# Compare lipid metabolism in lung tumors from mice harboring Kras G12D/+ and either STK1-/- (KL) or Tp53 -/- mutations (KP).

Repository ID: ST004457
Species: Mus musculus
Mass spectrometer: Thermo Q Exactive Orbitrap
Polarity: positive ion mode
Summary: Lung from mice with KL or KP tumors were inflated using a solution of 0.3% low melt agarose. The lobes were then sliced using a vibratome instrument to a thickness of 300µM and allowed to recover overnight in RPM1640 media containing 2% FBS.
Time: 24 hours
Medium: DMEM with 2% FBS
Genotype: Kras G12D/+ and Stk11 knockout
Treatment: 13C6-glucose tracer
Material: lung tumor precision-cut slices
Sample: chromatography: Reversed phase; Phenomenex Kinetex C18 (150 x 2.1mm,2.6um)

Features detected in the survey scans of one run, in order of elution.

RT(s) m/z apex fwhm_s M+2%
907 612.648 1.2e6 6 -
908 1479.355 1.4e6 9 -
909 610.641 1.9e6 7 -
909 1477.349 1.8e6 12 -
909 556.530 7.9e6 7 -
909 1353.372 2.8e6 12 46
909 1350.374 2.7e6 12 -
909 717.637 1.5e6 15 -
909 856.715 1.2e6 13 -
909 1471.963 1.2e6 6 57
909 826.767 1.2e6 8 -
910 1467.008 3.1e6 7 49
910 843.688 1.6e6 10 -
911 1449.981 2.3e6 7 43
911 698.642 2.1e6 6 -
911 599.504 4.5e6 7 -
911 1352.373 4.2e6 11 -
912 583.566 1.1e7 5 14
912 565.556 1.0e7 6 12
912 716.634 3.1e6 14 -
912 718.635 1.7e6 18 -
912 870.746 1.6e6 15 -
912 850.709 1.4e6 10 -
912 808.776 1.2e6 13 -
912 846.695 1.0e7 10 -
912 852.646 1.5e6 8 -
913 603.535 1.6e6 21 -
913 882.760 1.2e6 7 -
914 934.787 4.8e6 12 -
914 620.634 4.0e6 6 16
914 861.810 1.3e6 20 -
914 598.577 1.2e6 7 -
914 1040.771 1.2e6 9 -
914 1399.965 1.1e6 12 -
914 847.699 5.4e6 10 41
914 977.837 1.9e6 15 -
914 1022.818 1.1e6 16 -
916 694.598 1.2e6 8 -
917 674.609 2.3e6 8 -
917 537.525 2.8e6 16 -
917 952.776 1.9e6 14 -
917 882.762 1.4e6 4 -
918 903.742 7.4e6 15 -
918 921.695 2.4e6 11 22
918 919.716 1.8e6 16 -
918 1007.874 1.3e6 31 41
918 1416.992 1.3e6 13 -
918 978.849 3.1e6 28 -
918 645.614 1.9e6 6 35
918 935.826 1.4e6 26 -
918 837.729 1.2e6 9 -
919 642.603 7.3e6 7 13
919 610.576 3.1e6 6 29
919 981.864 3.0e6 21 71
919 865.764 1.5e6 17 -
919 647.559 1.4e6 6 -
919 721.645 1.2e6 14 -
919 607.566 1.3e7 6 9
919 956.856 2.9e6 25 -
919 647.459 1.9e6 6 -
919 959.863 1.7e6 20 -
920 934.823 2.3e6 22 -
920 860.806 1.8e6 20 -
920 909.789 1.6e6 26 -
922 957.859 4.9e6 27 -
922 810.755 1.7e6 18 -
922 866.724 1.1e7 14 -
922 955.852 6.2e6 28 -
922 909.850 6.0e6 31 -
922 881.758 3.6e6 18 -
922 888.750 2.5e6 19 -
922 945.763 1.6e6 12 -
922 948.714 1.4e6 10 -
923 659.593 1.2e7 7 -
923 656.583 9.3e6 6 -
923 660.596 8.6e6 6 -
923 658.589 7.8e6 6 -
923 671.632 2.9e6 7 -
923 638.664 2.4e6 12 78
923 875.721 2.3e6 16 -
923 748.697 1.7e6 26 -
923 687.686 1.2e6 7 -
923 689.693 1.2e6 6 -
923 677.653 1.1e6 4 -
923 979.853 2.3e6 26 -
923 627.535 1.9e6 32 -
923 666.617 1.4e6 14 -
924 669.626 2.1e6 8 -
924 947.710 2.0e6 9 -
924 847.679 1.8e6 24 -
924 882.762 1.3e6 6 -
924 873.715 1.3e7 12 -
924 954.849 9.4e6 26 -
924 657.586 4.5e6 6 -
924 887.746 3.8e6 17 -
924 958.860 2.8e6 19 -
924 673.641 2.6e6 6 -
924 667.620 1.6e6 7 -
924 790.695 1.3e6 10 -
924 672.637 1.2e6 5 -
